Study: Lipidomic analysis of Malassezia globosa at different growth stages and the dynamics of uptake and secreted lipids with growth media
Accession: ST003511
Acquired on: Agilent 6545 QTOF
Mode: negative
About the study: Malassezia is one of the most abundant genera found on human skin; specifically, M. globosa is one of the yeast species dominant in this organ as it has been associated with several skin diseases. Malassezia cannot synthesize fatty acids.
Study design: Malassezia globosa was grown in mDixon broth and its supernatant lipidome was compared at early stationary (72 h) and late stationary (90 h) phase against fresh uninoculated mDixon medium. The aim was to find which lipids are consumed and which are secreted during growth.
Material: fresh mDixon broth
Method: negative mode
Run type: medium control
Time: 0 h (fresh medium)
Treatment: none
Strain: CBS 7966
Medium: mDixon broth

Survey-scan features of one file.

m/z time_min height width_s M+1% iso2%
155.874 1.50 1.4e3 14 - -
194.082 1.51 1.6e3 3 - -
167.836 1.51 1.2e3 5 - -
335.223 1.52 1.4e3 4 - -
451.308 1.53 1.2e3 2 - -
555.329 1.54 2.2e3 3 42 -
843.562 1.54 2.0e3 3 57 -
478.287 1.54 1.9e3 4 - -
309.208 1.54 1.5e3 3 - -
826.558 1.54 1.3e3 2 - -
533.176 1.54 1.3e3 3 - -
524.293 1.54 1.2e3 4 - -
381.231 1.54 1.1e3 4 - -
421.228 1.54 2.5e3 3 23 -
503.263 1.54 2.1e3 4 27 -
550.281 1.54 1.9e3 4 - -
909.514 1.54 1.4e3 3 83 -
542.280 1.54 1.2e3 3 - -
515.261 1.54 1.2e3 3 55 73
535.172 1.54 1.2e3 3 - -
596.122 1.54 1.1e3 2 - -
1186.153 1.54 1.1e3 2 - -
1346.791 1.54 1.1e3 2 - -
121.029 1.54 1.0e3 4 - -
293.178 1.55 3.2e3 3 19 -
758.490 1.55 3.0e3 2 61 24
769.491 1.55 2.9e3 2 40 -
134.037 1.55 2.3e3 3 - -
749.523 1.55 2.3e3 3 48 -
353.201 1.55 1.6e3 2 - -
575.291 1.55 1.4e3 2 42 36
522.292 1.55 1.4e3 4 - -
733.438 1.55 1.4e3 2 46 -
127.113 1.55 1.3e3 2 - -
552.285 1.55 1.2e3 3 - -
375.043 1.55 1.1e3 3 - -
339.220 1.55 1.1e3 3 - -
444.277 1.55 1.0e3 3 - -
297.154 1.55 3.0e3 3 - -
523.292 1.55 2.4e3 3 - -
309.175 1.55 2.0e3 3 - -
337.206 1.55 1.7e3 4 - -
520.292 1.55 1.7e3 4 - -
825.554 1.55 1.6e3 3 - -
525.290 1.55 1.3e3 4 - -
569.142 1.55 1.2e3 3 - -
548.292 1.55 1.2e3 3 - -
271.193 1.55 1.0e3 2 - -
571.291 1.55 1.0e3 2 - -
139.007 1.56 2.3e3 3 - -
747.507 1.56 1.8e3 3 51 -
551.284 1.56 1.8e3 3 - -
339.236 1.56 1.8e3 4 26 39
387.255 1.56 1.4e3 3 32 -
355.231 1.56 1.4e3 6 - -
596.117 1.57 1.1e3 5 - -
399.869 1.61 1.1e3 3 - -
178.017 1.61 1.0e3 2 - -
447.313 1.62 2.5e3 4 45 -
495.298 1.62 1.2e3 2 - -
337.240 1.63 1.6e3 3 - -
146.965 1.63 1.4e3 1 - -
449.328 1.66 3.0e3 3 26 -
167.836 1.67 1.5e3 7 - -
171.831 1.67 1.2e3 12 - -
982.990 1.67 2.5e3 10 32 -
221.800 1.67 1.4e3 15 - -
105.017 1.68 1.3e3 3 - -
248.972 1.69 3.1e3 44 - -
203.016 1.69 1.7e3 10 - -
106.041 1.70 1.1e3 3 - -
170.833 1.72 2.8e3 18 - -
168.836 1.73 2.2e3 15 - -
377.271 1.73 1.8e3 3 - -
369.265 1.74 1.1e3 4 - -
465.287 1.75 2.7e3 3 33 -
436.280 1.75 1.8e3 5 - -
107.025 1.75 2.2e3 11 - -
419.281 1.75 1.8e3 3 - -
433.278 1.76 1.6e3 3 - -
425.248 1.77 1.1e3 3 - -
114.937 1.77 1.1e3 3 - -
127.897 1.78 1.2e3 2 - -
487.284 1.78 1.1e3 2 - -
434.294 1.79 1.1e3 4 - -
285.208 1.80 2.4e3 3 27 -
202.019 1.80 1.2e3 3 - -
119.025 1.81 1.4e3 13 - -
169.834 1.83 1.9e3 17 - -
434.297 1.85 1.9e3 4 - -
552.128 1.85 1.0e3 1 - -
471.271 1.85 1.2e3 4 - -
593.295 1.85 1.2e3 4 - -
479.301 1.86 3.1e3 4 47 -
132.013 1.86 1.9e3 3 - -
553.298 1.86 1.3e3 3 - -
525.306 1.86 1.3e3 4 - -
459.275 1.86 1.2e3 7 - -
354.266 1.86 1.1e3 3 - -
266.152 1.86 1.1e3 4 - -
309.175 1.86 2.9e3 3 - -
139.007 1.86 2.7e3 3 - -
309.208 1.86 1.9e3 6 - -
553.304 1.86 1.7e3 2 - -
578.302 1.86 1.6e3 3 - -
454.282 1.86 1.5e3 3 - -
843.599 1.86 1.4e3 3 39 -
731.494 1.86 1.2e3 2 - -
1219.836 1.86 1.2e3 4 101 -
397.228 1.86 1.2e3 3 - -
526.304 1.86 1.0e3 3 - -
421.228 1.87 3.2e3 4 - -
808.578 1.87 2.4e3 2 - -
551.291 1.87 2.3e3 3 - -
337.207 1.87 2.3e3 3 30 -
381.233 1.87 2.3e3 3 27 -
527.301 1.87 1.9e3 3 25 51
478.304 1.87 1.8e3 4 - -
353.201 1.87 1.8e3 3 - -
781.564 1.87 1.7e3 3 78 -
498.290 1.87 1.6e3 3 - -
552.298 1.87 1.5e3 3 - -
321.211 1.87 1.4e3 3 - -
1213.819 1.87 1.4e3 3 66 -
718.482 1.87 1.3e3 2 - -
821.535 1.87 1.3e3 3 57 -
425.259 1.87 1.1e3 3 - -
311.224 1.87 2.4e3 6 - -
449.328 1.87 1.9e3 10 - -
392.329 1.87 1.9e3 2 - -
275.170 1.87 1.5e3 3 - -
542.297 1.87 1.3e3 4 - -
303.201 1.87 1.2e3 2 - -
550.305 1.87 1.1e3 2 - -
579.299 1.88 2.1e3 3 42 -
305.104 1.88 1.7e3 3 - -
482.303 1.88 1.4e3 3 - -
717.481 1.88 1.3e3 3 - -
123.012 1.88 1.2e3 2 - -
703.463 1.88 1.1e3 3 - -
343.251 1.88 2.5e3 3 28 -
394.296 1.88 1.2e3 4 - -
812.577 1.89 1.7e3 3 49 -
554.125 1.89 1.0e3 5 - -
483.293 1.90 1.4e3 4 - -
172.830 1.90 2.1e3 8 - -
174.828 1.90 1.3e3 12 - -
510.308 1.91 1.2e3 4 - -
509.295 1.91 1.0e3 5 - -
337.220 1.92 1.1e3 4 - -
316.258 1.92 1.3e3 4 - -
295.228 1.92 1.0e3 3 - -
169.834 1.95 2.2e3 3 - -
284.269 1.95 1.5e3 2 - -
121.041 1.95 1.3e3 3 - -
109.041 1.95 2.0e3 7 - -
133.009 1.99 2.7e3 3 - -
473.268 1.99 1.6e3 8 - -
476.262 1.99 1.5e3 2 - -
343.286 1.99 1.3e3 4 - -
207.012 2.00 1.4e3 4 - -
449.244 2.00 1.2e3 3 - -
294.182 2.00 1.1e3 2 - -
719.483 2.00 1.1e3 6 - -
353.202 2.00 2.5e3 7 - -
327.183 2.00 1.9e3 8 - -
527.300 2.00 1.7e3 7 - -
303.201 2.00 1.7e3 6 - -
689.447 2.00 1.3e3 6 - -
703.518 2.00 1.3e3 3 - -
285.208 2.00 1.2e3 8 - -
132.923 2.00 1.0e3 3 - -
266.152 2.00 1.0e3 7 - -
732.498 2.01 2.3e3 6 - -
852.571 2.01 2.0e3 2 - -
881.584 2.01 1.1e3 6 58 -
842.623 2.01 1.0e3 4 - -
822.540 2.01 2.0e3 6 44 -
477.306 2.01 1.5e3 6 - -
311.203 2.01 1.4e3 6 - -
392.042 2.01 1.0e3 3 - -
532.297 2.02 2.4e3 5 - -
482.302 2.02 2.2e3 6 34 -
1220.838 2.02 1.4e3 6 - -
1224.853 2.02 1.2e3 4 - -
555.297 2.02 3.1e3 4 34 -
777.528 2.02 2.6e3 4 - -
831.559 2.02 2.2e3 5 - -
845.500 2.02 1.9e3 4 68 68
1214.823 2.02 1.9e3 6 57 -
388.496 2.02 1.8e3 4 - -
1312.288 2.02 1.8e3 4 48 -
778.434 2.02 1.8e3 2 - -
123.012 2.02 1.7e3 6 - -
1206.843 2.02 1.4e3 3 50 -
879.582 2.02 1.2e3 6 - -
531.300 2.02 1.2e3 5 - -
777.983 2.02 1.2e3 2 - -
1205.841 2.02 1.1e3 4 - -
1245.834 2.02 1.0e3 5 - -
